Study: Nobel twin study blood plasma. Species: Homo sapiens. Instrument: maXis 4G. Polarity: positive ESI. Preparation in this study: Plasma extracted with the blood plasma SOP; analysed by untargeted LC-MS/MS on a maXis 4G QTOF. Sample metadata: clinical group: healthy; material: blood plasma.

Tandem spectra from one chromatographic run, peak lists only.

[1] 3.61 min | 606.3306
	86.1003 / 146
	117.0639 / 108
	132.0829 / 121
	138.0665 / 137
	197.0573 / 121
	334.2278 / 111
	377.0143 / 130
	379.2698 / 150
	396.1997 / 150
	405.7124 / 127
	414.9966 / 130
	427.1723 / 140
	461.2486 / 115
	467.1604 / 118
	498.8251 / 156
	507.6116 / 204
	529.5276 / 111
	531.7770 / 162
	538.9758 / 156
	565.3272 / 159
	590.5112 / 111
	606.3349 / 999

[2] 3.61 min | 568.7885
	86.0972 / 584
	110.0711 / 422
	127.0873 / 315
	155.0800 / 280
	185.0962 / 215
	207.0813 / 144
	227.1133 / 455
	228.1151 / 155
	244.1378 / 291
	253.0986 / 213
	263.1404 / 553
	312.1634 / 162
	405.2291 / 211
	405.7388 / 204
	488.2317 / 460
	488.5569 / 253
	488.8903 / 186
	528.2419 / 184
	539.5879 / 999
	539.9182 / 790
	540.2541 / 535
	540.5860 / 517

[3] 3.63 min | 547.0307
	141.9950 / 212
	155.0779 / 331
	167.0820 / 230
	213.0871 / 195
	215.0532 / 208
	262.1360 / 195
	263.1397 / 442
	282.1475 / 203
	285.1611 / 208
	403.1909 / 181
	422.2006 / 203
	438.2420 / 212
	455.2844 / 389
	458.1338 / 190
	461.1604 / 217
	488.5612 / 725
	512.2462 / 203
	539.5965 / 331
	539.9218 / 999
	540.3716 / 583
	541.3635 / 195
	544.0277 / 270

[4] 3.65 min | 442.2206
	104.1055 / 416
	144.0815 / 163
	184.0731 / 999
	185.0761 / 293
	195.9613 / 131
	256.9318 / 190
	258.9465 / 147
	275.0333 / 143
	279.1693 / 127
	289.0150 / 186
	293.8181 / 155
	311.0392 / 222
	322.1847 / 222
	329.2050 / 143
	331.9448 / 155
	350.3005 / 135
	380.1658 / 127
	384.8889 / 170
	399.2349 / 151
	417.0364 / 135
	427.3002 / 131
	442.2158 / 753

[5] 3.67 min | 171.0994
	83.0811 / 93
	84.9617 / 98
	86.9565 / 98
	90.9029 / 75
	110.0687 / 182
	110.9748 / 90
	119.0295 / 64
	129.0666 / 75
	129.9335 / 110
	132.9590 / 87
	152.9345 / 70
	157.0745 / 93
	165.0120 / 101
	171.0996 / 999

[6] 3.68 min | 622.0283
	125.0944 / 22
	125.9910 / 22
	212.9153 / 40
	227.9243 / 22
	228.9087 / 30
	243.9389 / 22
	245.9408 / 40
	250.9148 / 33
	267.9422 / 22
	269.9382 / 23
	330.9419 / 27
	349.9658 / 26
	354.9387 / 26
	357.2376 / 24
	455.9873 / 40
	475.9896 / 45
	477.9919 / 25
	499.3069 / 22
	540.0058 / 107
	558.0191 / 36
	620.1561 / 22
	622.0277 / 999

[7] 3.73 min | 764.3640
	136.0778 / 86
	137.0598 / 112
	171.0764 / 221
	186.0629 / 127
	187.0941 / 94
	263.1333 / 114
	276.0981 / 114
	287.1508 / 137
	304.1812 / 96
	333.1680 / 102
	387.1906 / 190
	415.1955 / 86
	498.7795 / 112
	535.9615 / 100
	613.5543 / 84
	614.9893 / 86
	650.3071 / 110
	667.3047 / 108
	673.7475 / 112
	761.9074 / 96
	762.3914 / 88
	764.3672 / 999

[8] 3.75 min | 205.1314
	98.9797 / 25
	107.0869 / 31
	144.0754 / 18
	149.0201 / 33
	178.0494 / 20
	178.1213 / 212
	181.0808 / 53
	187.0951 / 28
	189.0087 / 42
	196.1338 / 50
	196.9238 / 42
	205.1329 / 999

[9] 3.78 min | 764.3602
	104.1064 / 155
	111.0486 / 158
	117.0725 / 158
	118.0693 / 126
	120.0806 / 207
	135.0980 / 133
	160.9987 / 129
	171.0732 / 136
	191.1127 / 129
	196.0508 / 175
	261.1735 / 129
	263.1369 / 204
	283.1438 / 129
	290.1451 / 252
	381.2256 / 126
	387.1776 / 181
	387.1964 / 200
	415.2065 / 171
	596.9523 / 133
	679.3328 / 188
	714.6784 / 126
	764.3634 / 999

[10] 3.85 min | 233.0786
	84.9587 / 141
	97.0664 / 63
	102.9698 / 61
	111.9861 / 45
	125.9863 / 245
	143.0742 / 65
	143.9936 / 100
	145.0367 / 75
	147.0328 / 59
	148.9622 / 39
	150.9352 / 86
	174.9899 / 41
	181.0359 / 65
	190.9679 / 57
	199.0142 / 80
	208.0330 / 53
	211.9669 / 41
	233.0806 / 999

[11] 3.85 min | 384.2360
	89.0619 / 131
	113.0859 / 88
	133.0875 / 142
	143.0923 / 122
	151.9811 / 102
	156.1025 / 116
	156.1367 / 139
	177.1099 / 153
	183.1505 / 460
	184.1544 / 125
	199.1283 / 133
	205.1306 / 999
	206.1370 / 312
	209.8342 / 91
	212.1314 / 88
	214.9879 / 99
	223.1381 / 85
	244.0709 / 136
	259.0246 / 111
	281.1206 / 91
	288.8351 / 91
	375.9162 / 204

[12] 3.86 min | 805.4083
	159.0879 / 253
	173.1281 / 259
	187.0899 / 259
	199.0840 / 165
	216.1008 / 262
	224.1072 / 187
	246.1065 / 184
	271.1098 / 153
	299.1130 / 225
	340.1252 / 212
	385.1576 / 175
	386.1587 / 184
	437.7096 / 156
	440.6675 / 150
	491.2896 / 159
	514.2554 / 194
	554.5121 / 153
	595.2951 / 159
	674.2953 / 162
	758.3891 / 159
	803.0011 / 231
	805.4109 / 999

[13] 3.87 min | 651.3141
	113.0928 / 203
	120.0841 / 330
	131.0791 / 181
	155.0849 / 470
	217.1442 / 249
	229.1255 / 226
	264.8592 / 217
	269.1305 / 240
	303.2204 / 163
	331.8920 / 185
	340.1697 / 185
	360.8917 / 163
	389.1909 / 181
	412.1389 / 181
	424.8618 / 163
	427.0226 / 185
	456.9754 / 172
	515.2437 / 172
	557.9749 / 172
	577.7767 / 167
	590.2825 / 258
	651.3151 / 999

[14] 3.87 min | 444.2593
	82.0743 / 85
	123.1162 / 311
	155.0040 / 88
	159.0650 / 148
	170.9973 / 111
	173.0769 / 175
	185.0928 / 122
	203.0272 / 83
	214.9832 / 95
	216.1250 / 455
	229.0717 / 88
	230.1392 / 418
	257.1541 / 113
	277.1098 / 78
	353.0099 / 95
	383.0880 / 108
	406.7466 / 83
	414.7584 / 122
	436.1382 / 92
	439.8066 / 134
	441.6911 / 99
	444.2595 / 999

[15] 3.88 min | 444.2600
	99.9764 / 73
	121.0647 / 65
	123.1159 / 362
	173.0795 / 89
	176.9655 / 82
	216.1258 / 322
	217.1281 / 64
	225.0556 / 65
	227.9524 / 84
	230.1455 / 218
	248.9564 / 89
	258.0190 / 64
	270.9359 / 69
	323.0854 / 100
	333.2019 / 75
	363.9807 / 82
	364.9874 / 91
	377.2589 / 64
	400.1849 / 69
	401.1319 / 65
	439.2154 / 104
	444.2582 / 999

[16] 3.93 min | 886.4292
	84.0438 / 540
	86.0954 / 653
	166.0846 / 580
	173.1243 / 918
	252.1095 / 725
	272.1640 / 403
	277.1191 / 572
	295.1288 / 492
	369.7078 / 387
	425.1779 / 516
	497.2485 / 459
	593.1697 / 403
	739.3593 / 492
	739.8781 / 387
	740.3762 / 387
	757.5064 / 419
	795.8769 / 363
	803.8466 / 419
	803.8945 / 492
	804.3857 / 733
	838.9063 / 371
	886.4270 / 999

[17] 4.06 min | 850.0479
	153.8615 / 161
	174.0237 / 220
	175.1225 / 260
	179.1227 / 206
	185.0942 / 179
	227.9226 / 170
	277.0438 / 166
	292.1456 / 215
	344.1966 / 233
	471.9566 / 179
	557.8591 / 193
	592.0517 / 166
	625.4706 / 211
	636.2878 / 179
	644.2319 / 175
	652.0670 / 193
	694.0042 / 179
	702.8583 / 175
	763.6501 / 170
	799.1769 / 170
	808.0018 / 999
	809.0005 / 350

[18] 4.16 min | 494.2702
	133.0861 / 487
	144.0771 / 209
	166.0839 / 244
	188.0999 / 398
	204.9851 / 204
	206.9822 / 234
	228.0338 / 204
	234.0933 / 219
	254.1493 / 209
	277.0868 / 283
	284.9816 / 219
	302.9893 / 199
	345.0152 / 278
	363.2427 / 263
	371.9568 / 219
	384.8860 / 229
	448.0609 / 224
	460.2101 / 214
	491.2545 / 224
	491.7812 / 253
	492.2758 / 224
	494.2721 / 999

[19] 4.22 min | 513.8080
	89.0604 / 999
	133.0869 / 243
	135.0912 / 125
	166.0903 / 177
	178.9921 / 170
	189.1600 / 125
	210.0504 / 136
	233.0454 / 170
	235.0956 / 144
	256.9858 / 136
	266.1646 / 144
	279.0327 / 214
	287.0394 / 136
	298.1674 / 302
	337.2516 / 133
	378.1817 / 125
	386.1939 / 125
	393.2179 / 129
	418.9681 / 140
	427.0289 / 133
	478.2119 / 144
	505.7992 / 144

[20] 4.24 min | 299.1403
	85.0264 / 57
	95.0844 / 56
	141.0060 / 91
	165.0694 / 70
	170.0574 / 69
	197.1104 / 62
	198.1115 / 110
	199.1260 / 77
	209.1050 / 57
	211.0813 / 78
	211.1223 / 67
	212.1272 / 102
	220.1186 / 57
	222.0920 / 59
	223.0864 / 59
	225.0994 / 150
	235.0787 / 59
	240.1123 / 65
	271.1434 / 147
	272.1273 / 59
	285.1218 / 57
	299.1364 / 999

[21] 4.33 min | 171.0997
	98.0562 / 41
	110.0119 / 103
	113.0094 / 90
	128.1044 / 73
	128.9527 / 101
	128.9852 / 87
	134.9399 / 80
	142.0454 / 122
	148.0641 / 129
	149.0671 / 94
	153.0893 / 69
	155.1042 / 67
	155.9769 / 41
	157.0727 / 37
	159.0658 / 140
	164.9746 / 28
	171.1005 / 999

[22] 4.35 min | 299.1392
	94.9260 / 191
	124.9919 / 181
	147.1151 / 166
	155.0669 / 176
	157.0943 / 206
	158.9283 / 162
	161.1306 / 196
	165.1674 / 181
	186.0793 / 186
	197.1638 / 166
	202.1076 / 162
	204.1252 / 264
	205.1220 / 215
	212.1270 / 171
	215.0548 / 235
	241.1436 / 274
	244.1476 / 176
	247.0834 / 166
	265.2534 / 230
	271.1416 / 598
	279.2419 / 196
	299.1372 / 999

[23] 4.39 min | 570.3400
	86.0992 / 111
	102.0657 / 64
	104.1056 / 314
	131.0699 / 89
	171.0344 / 82
	184.0738 / 999
	185.0765 / 82
	232.9811 / 93
	291.0949 / 64
	304.9980 / 73
	309.0600 / 78
	333.0152 / 66
	402.9406 / 66
	405.7198 / 71
	406.0897 / 64
	412.2002 / 146
	466.0123 / 64
	474.7410 / 66
	481.1854 / 95
	552.3329 / 178
	553.3327 / 87
	570.3445 / 712

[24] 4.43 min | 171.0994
	88.0125 / 72
	109.0994 / 150
	110.9761 / 65
	111.0795 / 70
	125.0565 / 101
	131.9337 / 77
	135.0837 / 65
	135.1143 / 145
	146.9955 / 63
	147.9896 / 154
	148.0647 / 201
	149.9424 / 80
	152.0394 / 40
	152.9750 / 87
	155.0734 / 96
	157.0697 / 140
	171.0987 / 999

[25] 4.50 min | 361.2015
	90.9458 / 124
	113.0592 / 109
	115.0359 / 109
	115.0536 / 124
	121.0654 / 105
	140.0582 / 137
	147.1189 / 105
	164.1146 / 121
	169.1013 / 137
	175.0347 / 140
	197.0421 / 134
	205.1259 / 115
	207.1250 / 121
	216.9843 / 121
	225.1368 / 115
	260.9828 / 109
	261.1454 / 109
	263.1349 / 112
	277.1350 / 112
	285.1810 / 118
	325.1476 / 121
	361.2064 / 999

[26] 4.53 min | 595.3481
	104.1057 / 202
	124.9991 / 144
	126.0936 / 222
	136.0744 / 159
	166.0874 / 257
	184.0731 / 350
	226.1500 / 148
	249.9743 / 206
	270.1398 / 155
	317.1872 / 155
	345.1820 / 602
	349.0782 / 194
	403.3520 / 187
	442.0539 / 187
	461.4954 / 144
	470.2730 / 513
	471.2570 / 210
	561.7124 / 155
	576.3344 / 144
	592.3273 / 299
	593.2390 / 179
	595.3478 / 999

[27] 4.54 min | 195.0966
	76.9266 / 258
	84.9601 / 336
	98.9873 / 343
	99.9885 / 258
	116.9994 / 266
	123.0832 / 492
	134.9405 / 336
	135.0440 / 999
	138.0633 / 734
	139.1109 / 312
	141.9711 / 328
	149.0223 / 320
	153.0233 / 289
	159.0236 / 281
	161.0377 / 984
	161.1358 / 289
	170.0145 / 297
	175.0639 / 304
	184.0968 / 234
	188.9769 / 203
	190.9975 / 328
	195.0928 / 999

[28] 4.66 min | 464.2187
	166.0955 / 111
	184.0954 / 115
	185.7918 / 82
	209.0404 / 84
	220.9659 / 71
	230.9543 / 82
	237.1155 / 91
	269.1286 / 104
	273.1398 / 87
	287.2095 / 71
	297.1241 / 268
	298.1279 / 140
	299.1361 / 135
	318.2133 / 82
	346.1515 / 80
	355.9016 / 106
	361.1370 / 73
	404.1990 / 138
	412.2800 / 127
	418.2551 / 82
	425.0944 / 80
	464.2218 / 999

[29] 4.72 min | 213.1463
	84.9602 / 105
	97.0643 / 108
	117.0683 / 59
	123.0838 / 108
	131.9286 / 96
	143.9967 / 105
	149.0990 / 90
	149.9425 / 136
	150.0043 / 96
	152.0722 / 74
	153.0005 / 65
	153.0508 / 108
	157.0672 / 124
	158.0581 / 207
	162.0051 / 71
	163.1217 / 158
	166.1210 / 121
	167.9867 / 56
	181.1223 / 111
	198.0610 / 108
	200.0991 / 142
	213.1479 / 999

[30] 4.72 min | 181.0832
	85.8795 / 100
	124.0479 / 125
	136.0413 / 168
	137.1040 / 121
	141.0666 / 114
	149.0948 / 107
	156.1370 / 228
	159.9712 / 121
	162.9638 / 125
	163.9439 / 182
	167.0394 / 107
	181.0853 / 999

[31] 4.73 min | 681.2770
	108.0473 / 95
	130.1070 / 95
	150.0608 / 88
	210.1281 / 110
	225.1011 / 283
	245.0494 / 108
	268.9666 / 99
	280.9095 / 95
	288.9413 / 103
	299.1419 / 999
	300.1437 / 297
	301.1556 / 90
	429.1674 / 749
	430.1308 / 142
	430.1771 / 101
	523.1577 / 95
	561.0225 / 137
	578.0203 / 103
	583.3718 / 92
	628.1651 / 92
	644.8062 / 95
	681.2811 / 135

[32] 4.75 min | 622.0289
	83.0224 / 22
	191.9632 / 25
	212.8520 / 19
	227.9272 / 19
	228.9100 / 21
	244.9274 / 22
	267.9440 / 34
	269.9377 / 60
	270.9194 / 20
	290.9245 / 42
	292.9244 / 23
	310.9362 / 21
	329.9646 / 33
	331.9456 / 24
	393.9707 / 24
	413.9744 / 36
	455.9839 / 30
	465.1884 / 21
	475.9885 / 35
	518.1099 / 20
	540.0047 / 122
	622.0302 / 999

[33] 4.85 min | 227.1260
	84.9590 / 84
	109.1010 / 119
	128.9538 / 138
	137.0617 / 134
	145.9317 / 153
	151.1142 / 199
	153.0979 / 222
	158.1057 / 88
	163.9394 / 153
	185.9215 / 119
	203.0264 / 122
	220.0731 / 96
	227.1277 / 999

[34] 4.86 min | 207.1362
	84.9595 / 87
	87.0446 / 54
	102.9896 / 111
	107.0820 / 74
	111.0021 / 50
	123.0418 / 50
	128.0938 / 74
	128.9871 / 78
	133.1021 / 61
	142.9956 / 93
	147.0792 / 72
	150.0079 / 85
	164.1121 / 150
	165.1158 / 63
	171.1003 / 106
	174.0366 / 74
	175.1154 / 117
	179.1481 / 43
	181.0900 / 80
	182.1280 / 91
	189.0137 / 102
	207.1359 / 999

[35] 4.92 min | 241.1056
	87.0436 / 93
	91.0567 / 95
	102.0611 / 89
	109.0997 / 68
	111.1183 / 93
	131.9717 / 58
	136.9292 / 51
	137.0553 / 72
	141.9588 / 49
	153.0140 / 82
	159.9686 / 86
	180.9911 / 68
	181.0787 / 72
	183.0160 / 54
	185.9075 / 62
	185.9937 / 78
	194.1198 / 52
	197.0292 / 51
	200.9175 / 68
	202.0334 / 52
	223.1350 / 52
	241.1062 / 999

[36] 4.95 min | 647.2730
	225.0997 / 171
	240.1287 / 201
	253.0983 / 238
	271.1071 / 262
	275.1346 / 139
	277.8862 / 118
	281.0834 / 134
	283.1100 / 150
	288.2058 / 118
	289.1107 / 118
	299.1367 / 488
	300.1487 / 115
	305.1480 / 131
	313.1201 / 552
	329.1514 / 335
	572.2886 / 115
	613.6876 / 214
	624.0256 / 147
	629.2514 / 300
	630.2563 / 118
	639.3719 / 153
	647.2713 / 999

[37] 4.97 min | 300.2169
	95.0859 / 69
	100.0764 / 175
	128.0699 / 926
	129.0597 / 61
	129.0750 / 57
	142.0838 / 214
	183.0402 / 63
	185.1385 / 88
	188.0886 / 238
	189.0958 / 72
	193.1242 / 57
	209.1129 / 57
	209.9389 / 54
	211.0745 / 55
	220.8426 / 55
	225.1199 / 76
	228.9491 / 84
	249.9865 / 72
	254.2036 / 79
	259.1238 / 57
	296.0767 / 57
	300.2193 / 999

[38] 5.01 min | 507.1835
	136.9225 / 174
	154.9356 / 205
	172.9402 / 156
	234.9445 / 169
	252.8384 / 113
	271.2048 / 162
	291.0851 / 129
	309.1533 / 140
	325.1146 / 158
	343.1507 / 151
	345.1694 / 120
	407.1334 / 122
	408.1244 / 219
	423.1007 / 135
	425.1298 / 458
	426.1327 / 117
	443.1423 / 999
	444.1454 / 280
	459.1310 / 171
	461.1536 / 162
	466.1628 / 122
	484.1709 / 401

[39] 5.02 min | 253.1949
	111.0781 / 574
	123.0457 / 474
	123.0829 / 437
	142.0752 / 312
	149.9599 / 437
	155.0028 / 562
	171.1146 / 350
	175.1506 / 450
	181.0751 / 412
	183.1158 / 287
	196.9794 / 287
	197.1314 / 999
	198.1316 / 574
	199.1369 / 312
	209.1870 / 500
	212.1494 / 450
	217.1064 / 374
	223.1494 / 400
	225.1619 / 562
	233.0779 / 312
	235.1325 / 787
	236.1408 / 674

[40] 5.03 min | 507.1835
	136.9207 / 209
	154.9302 / 186
	190.9534 / 77
	195.9631 / 98
	211.9314 / 78
	309.1613 / 135
	327.1617 / 209
	343.1280 / 280
	345.1720 / 142
	361.1505 / 83
	407.1227 / 138
	425.1254 / 210
	426.1234 / 95
	441.1090 / 127
	443.1399 / 999
	444.1373 / 83
	461.1608 / 95
	463.1525 / 86
	464.1284 / 93
	484.1655 / 158
	485.1822 / 118
	502.1793 / 77

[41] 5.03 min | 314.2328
	82.0729 / 77
	85.0274 / 999
	135.1159 / 80
	141.0925 / 70
	144.1047 / 98
	154.0673 / 73
	157.0491 / 98
	159.1191 / 70
	186.0905 / 84
	188.0739 / 129
	190.0861 / 80
	209.0817 / 84
	231.1106 / 87
	241.0950 / 84
	243.1184 / 91
	254.1252 / 77
	255.1564 / 99
	256.1599 / 101
	257.1322 / 73
	282.1076 / 85
	302.0876 / 89
	314.2346 / 856

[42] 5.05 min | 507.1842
	133.0001 / 71
	136.9233 / 159
	154.9328 / 147
	172.9425 / 184
	173.1378 / 71
	195.9595 / 72
	213.9686 / 128
	234.9423 / 129
	243.0659 / 73
	256.0211 / 71
	343.1354 / 102
	345.1726 / 112
	425.1257 / 152
	441.1128 / 82
	443.1416 / 999
	444.1488 / 142
	445.1258 / 85
	459.1147 / 137
	461.1422 / 85
	466.1541 / 104
	486.2175 / 73
	502.1678 / 99

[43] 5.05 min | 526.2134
	136.9196 / 393
	177.1610 / 77
	177.9472 / 131
	195.9573 / 85
	213.9657 / 73
	236.9419 / 77
	271.1981 / 83
	281.0889 / 79
	281.2076 / 102
	327.1671 / 75
	363.1868 / 291
	381.2648 / 79
	407.1257 / 148
	425.1351 / 94
	443.1427 / 999
	444.1431 / 246
	462.1986 / 89
	463.1618 / 92
	483.1083 / 75
	484.1700 / 140
	502.1972 / 83
	507.1892 / 100

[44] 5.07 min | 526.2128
	165.0933 / 157
	177.9454 / 259
	203.1878 / 161
	213.9685 / 360
	251.9352 / 154
	262.8867 / 147
	303.0764 / 164
	327.1642 / 185
	345.1739 / 280
	363.1830 / 161
	378.9543 / 164
	414.3198 / 147
	443.1394 / 999
	444.1349 / 234
	451.4901 / 171
	457.1656 / 154
	484.1669 / 262
	485.1606 / 182
	502.1831 / 241
	507.1808 / 245
	512.2610 / 147
	514.2424 / 147

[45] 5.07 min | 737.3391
	119.0840 / 135
	129.1040 / 154
	161.0957 / 143
	171.1159 / 380
	182.1096 / 176
	185.1358 / 139
	197.0757 / 154
	213.1639 / 399
	227.0667 / 143
	253.1930 / 670
	255.2045 / 187
	271.2069 / 999
	272.1996 / 278
	279.2160 / 190
	311.1188 / 139
	348.8555 / 157
	352.1493 / 190
	420.9410 / 179
	485.1477 / 238
	545.9028 / 154
	682.9477 / 143
	735.6702 / 143

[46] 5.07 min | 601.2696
	95.0821 / 107
	104.1095 / 107
	127.0780 / 153
	138.9786 / 118
	179.1082 / 107
	197.1157 / 132
	225.1013 / 218
	243.1142 / 121
	271.1473 / 142
	277.9151 / 113
	283.1065 / 196
	285.1234 / 164
	286.1284 / 107
	297.1245 / 142
	299.1382 / 881
	300.1416 / 395
	314.1328 / 107
	443.1299 / 115
	464.2151 / 113
	499.1618 / 134
	599.2407 / 126
	601.2681 / 999

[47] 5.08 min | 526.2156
	121.0623 / 176
	130.0516 / 156
	154.9322 / 278
	169.1023 / 132
	232.9754 / 149
	271.2049 / 180
	274.9914 / 146
	293.1625 / 193
	304.1878 / 163
	327.1670 / 227
	333.2284 / 132
	345.1749 / 207
	396.8805 / 173
	417.1996 / 152
	425.1232 / 183
	425.2856 / 234
	433.7777 / 166
	443.1464 / 999
	445.9979 / 166
	484.1540 / 224
	484.1845 / 210
	502.1873 / 173

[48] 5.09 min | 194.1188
	90.9454 / 52
	119.0025 / 131
	123.0788 / 111
	134.9658 / 246
	135.0058 / 143
	135.0423 / 317
	144.0921 / 123
	159.0139 / 159
	165.0160 / 210
	194.1186 / 999

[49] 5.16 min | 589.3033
	86.0914 / 185
	184.0736 / 716
	230.9851 / 153
	255.2054 / 169
	274.9968 / 156
	287.1337 / 215
	299.1354 / 403
	316.1442 / 160
	335.1927 / 169
	346.1827 / 244
	368.0960 / 156
	374.2808 / 185
	392.2010 / 238
	414.3330 / 169
	464.2182 / 814
	466.2338 / 319
	467.2368 / 351
	470.4892 / 160
	527.1811 / 160
	529.2189 / 153
	574.3178 / 374
	589.3024 / 999

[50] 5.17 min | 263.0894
	115.0569 / 80
	145.0662 / 116
	181.0862 / 83
	189.0269 / 83
	192.9510 / 96
	193.0621 / 139
	205.0220 / 139
	214.2129 / 80
	218.0485 / 153
	222.1150 / 76
	237.0961 / 106
	245.1548 / 103
	248.0340 / 60
	248.1247 / 156
	257.0406 / 120
	263.0914 / 999

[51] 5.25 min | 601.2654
	86.0952 / 185
	104.1061 / 327
	152.0773 / 79
	159.1166 / 84
	176.8441 / 114
	184.0729 / 999
	212.1167 / 123
	224.0898 / 79
	243.1147 / 195
	255.1593 / 81
	299.1407 / 672
	300.1487 / 76
	303.0907 / 83
	303.1442 / 84
	471.1977 / 81
	497.1650 / 76
	564.2664 / 88
	564.3103 / 347
	565.3114 / 95
	582.3232 / 260
	598.3091 / 169
	601.2693 / 88

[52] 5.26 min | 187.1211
	84.9618 / 198
	95.0885 / 101
	103.0561 / 53
	114.0377 / 128
	130.9991 / 73
	131.9205 / 62
	134.0191 / 77
	135.9438 / 59
	136.0848 / 60
	142.0675 / 71
	144.9945 / 60
	155.1024 / 99
	159.0982 / 68
	162.9785 / 57
	163.1155 / 90
	163.9340 / 53
	164.0666 / 62
	164.9437 / 70
	165.0738 / 135
	171.1394 / 59
	173.1169 / 53
	187.1233 / 999

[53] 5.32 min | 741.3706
	133.1025 / 70
	143.0820 / 57
	145.1025 / 66
	159.1148 / 76
	161.1335 / 91
	173.1342 / 53
	185.1305 / 90
	199.1482 / 112
	200.1502 / 94
	201.1624 / 54
	213.1655 / 122
	215.1801 / 200
	255.2117 / 999
	256.2169 / 240
	273.2195 / 828
	274.2250 / 182
	353.1815 / 263
	354.1873 / 75
	371.1970 / 170
	372.1870 / 62
	643.3839 / 60
	661.4119 / 97

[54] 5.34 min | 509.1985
	113.9677 / 193
	120.9556 / 176
	136.9208 / 781
	154.9321 / 252
	193.1215 / 193
	193.9195 / 189
	195.9641 / 185
	211.9418 / 172
	213.9716 / 281
	215.2027 / 206
	221.0448 / 206
	232.9802 / 424
	233.8419 / 189
	234.9422 / 302
	276.9991 / 189
	347.1889 / 264
	409.1418 / 185
	427.1565 / 231
	445.1592 / 999
	486.1790 / 340
	488.1814 / 185
	509.1977 / 210

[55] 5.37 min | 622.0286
	99.0430 / 35
	129.1043 / 27
	190.9706 / 35
	227.9266 / 48
	228.9138 / 36
	246.9807 / 29
	286.9277 / 30
	287.9491 / 40
	309.1381 / 32
	331.9475 / 47
	351.9488 / 30
	357.1258 / 28
	373.9671 / 42
	393.9718 / 43
	457.9864 / 45
	475.9958 / 27
	477.9937 / 51
	540.0081 / 146
	558.0076 / 35
	559.2849 / 31
	618.2310 / 27
	622.0292 / 999

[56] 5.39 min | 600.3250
	104.1076 / 413
	131.0014 / 78
	131.0887 / 126
	166.0615 / 117
	172.1126 / 63
	184.0752 / 999
	209.1144 / 71
	350.1086 / 63
	415.2372 / 73
	434.1912 / 68
	461.7180 / 63
	468.2185 / 70
	546.2935 / 99
	564.3082 / 193
	565.3121 / 144
	566.3171 / 155
	567.3333 / 63
	582.3173 / 219
	583.2584 / 79
	584.3354 / 81
	598.3074 / 84
	600.3278 / 147

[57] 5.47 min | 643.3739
	83.0507 / 95
	122.1098 / 95
	147.1155 / 97
	157.0853 / 133
	175.9320 / 97
	213.1657 / 243
	215.1808 / 176
	252.1568 / 180
	281.2232 / 95
	287.2329 / 93
	339.2660 / 91
	395.3058 / 151
	413.3068 / 999
	414.3062 / 466
	415.2051 / 122
	415.3177 / 185
	431.3157 / 498
	432.3227 / 137
	449.3333 / 129
	450.3148 / 97
	467.3413 / 124
	472.2974 / 195

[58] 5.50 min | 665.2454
	172.0772 / 222
	188.0731 / 260
	215.0817 / 337
	231.0743 / 324
	232.1078 / 201
	241.0977 / 243
	309.1151 / 205
	315.0950 / 316
	315.1308 / 999
	333.1123 / 401
	412.2759 / 230
	418.0648 / 218
	445.1539 / 282
	485.2205 / 230
	488.2788 / 286
	507.2808 / 333
	511.1527 / 243
	511.2036 / 602
	512.2001 / 248
	529.2114 / 807
	530.2126 / 282
	552.1622 / 222

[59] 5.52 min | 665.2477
	104.1053 / 298
	172.0743 / 312
	188.0701 / 375
	203.0777 / 271
	205.1009 / 357
	227.9248 / 249
	296.1388 / 258
	315.0934 / 280
	315.1306 / 389
	333.1113 / 999
	336.0605 / 244
	417.6677 / 280
	425.1352 / 560
	443.1454 / 502
	452.2456 / 353
	461.9167 / 307
	488.2668 / 700
	489.2670 / 434
	511.1996 / 389
	529.2129 / 800
	530.2192 / 366
	647.2691 / 258

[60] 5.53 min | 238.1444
	108.0939 / 99
	119.0870 / 108
	123.0452 / 104
	123.0797 / 171
	135.0814 / 72
	147.1185 / 87
	147.8302 / 101
	159.0558 / 79
	172.9516 / 147
	174.9035 / 77
	175.1156 / 77
	176.9739 / 82
	177.0967 / 113
	178.1215 / 999
	181.0902 / 161
	190.0814 / 106
	197.0293 / 77
	203.0703 / 70
	210.1623 / 120
	215.0329 / 89
	218.9718 / 82
	238.1479 / 883

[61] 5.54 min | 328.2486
	83.0418 / 104
	85.0294 / 660
	99.9889 / 104
	109.0954 / 79
	150.0571 / 89
	204.1739 / 86
	217.0751 / 147
	217.1270 / 89
	230.1089 / 67
	230.9053 / 116
	244.8334 / 101
	261.1114 / 76
	269.1706 / 199
	271.0104 / 144
	285.0202 / 52
	292.8994 / 82
	303.0490 / 67
	303.1408 / 70
	308.1086 / 113
	326.1574 / 104
	328.2522 / 999

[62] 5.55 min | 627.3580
	83.0192 / 134
	86.0970 / 269
	121.0869 / 160
	125.0991 / 225
	133.1024 / 160
	137.1011 / 145
	163.1476 / 149
	183.1144 / 142
	225.1568 / 145
	243.1153 / 142
	269.1007 / 153
	363.1649 / 142
	372.2512 / 149
	414.3011 / 999
	415.3102 / 200
	416.3101 / 178
	432.3040 / 818
	433.3218 / 174
	445.1945 / 153
	450.3220 / 294
	518.3174 / 193
	608.3658 / 211

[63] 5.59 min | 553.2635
	107.0503 / 171
	115.9594 / 141
	121.0660 / 141
	147.0791 / 149
	159.0758 / 128
	181.0949 / 96
	184.0681 / 177
	229.9225 / 130
	241.1194 / 100
	251.1847 / 100
	287.1655 / 118
	317.2114 / 114
	323.1822 / 185
	325.2166 / 149
	341.2123 / 999
	342.2197 / 536
	343.2257 / 247
	375.0655 / 100
	389.1463 / 92
	454.2953 / 145
	494.9130 / 133
	521.8410 / 94
